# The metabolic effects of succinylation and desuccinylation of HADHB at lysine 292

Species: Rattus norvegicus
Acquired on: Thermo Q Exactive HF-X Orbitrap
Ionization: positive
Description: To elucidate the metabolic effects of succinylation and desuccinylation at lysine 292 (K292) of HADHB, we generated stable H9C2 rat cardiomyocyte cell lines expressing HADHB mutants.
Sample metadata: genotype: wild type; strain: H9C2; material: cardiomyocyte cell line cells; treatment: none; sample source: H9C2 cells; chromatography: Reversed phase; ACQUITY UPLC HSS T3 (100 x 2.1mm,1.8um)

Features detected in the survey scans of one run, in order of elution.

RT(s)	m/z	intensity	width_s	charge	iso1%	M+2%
165	773.3354	2.5e6	8	-	-	-
165	456.8445	2.4e6	5	-	-	-
165	623.5666	2.3e6	5	-	-	-
165	456.6447	2.2e6	5	-	-	-
165	623.1894	1.9e6	4	-	-	-
165	267.1675	1.8e6	5	-	-	-
165	598.0642	1.6e6	3	-	-	-
165	457.0455	1.3e6	8	-	-	-
165	148.1058	1.1e6	5	-	-	-
165	712.5012	7.8e5	5	-	-	-
166	288.1925	2.1e6	8	-	-	-
166	293.5241	1.7e6	9	-	-	-
166	683.4969	1.4e6	5	-	-	-
166	381.0382	1.3e6	4	-	-	-
166	169.0858	1.2e6	27	-	-	-
166	380.8716	1.2e6	5	-	-	-
166	174.1127	1.2e6	8	-	-	-
166	266.1388	1.1e6	4	-	-	-
166	341.4040	6.5e6	5	-	-	-
166	341.6058	5.0e6	7	-	-	-
166	341.8069	3.2e6	7	-	-	-
166	426.7557	3.1e6	6	-	-	-
166	426.5045	3.0e6	8	2	44	-
166	366.8813	1.5e6	5	-	-	-
166	127.0866	1.4e6	11	-	-	-
166	774.3292	1.0e6	5	-	-	-
166	346.1975	8.8e5	8	-	-	-
167	641.5737	4.0e6	5	-	-	-
167	641.4508	2.9e6	4	-	-	-
167	220.1180	2.5e6	12	-	-	-
167	660.7730	2.5e6	6	-	-	-
167	641.8266	2.3e6	8	-	-	-
167	732.9389	2.1e6	4	-	-	-
167	733.2273	1.9e6	6	-	-	-
167	616.0692	1.9e6	5	-	-	-
167	694.7853	1.6e6	8	-	-	-
167	699.3546	1.4e6	5	-	-	-
167	342.0068	1.3e6	5	-	-	-
168	129.1024	8.8e6	7	-	-	-
168	679.3536	6.7e6	10	-	-	-
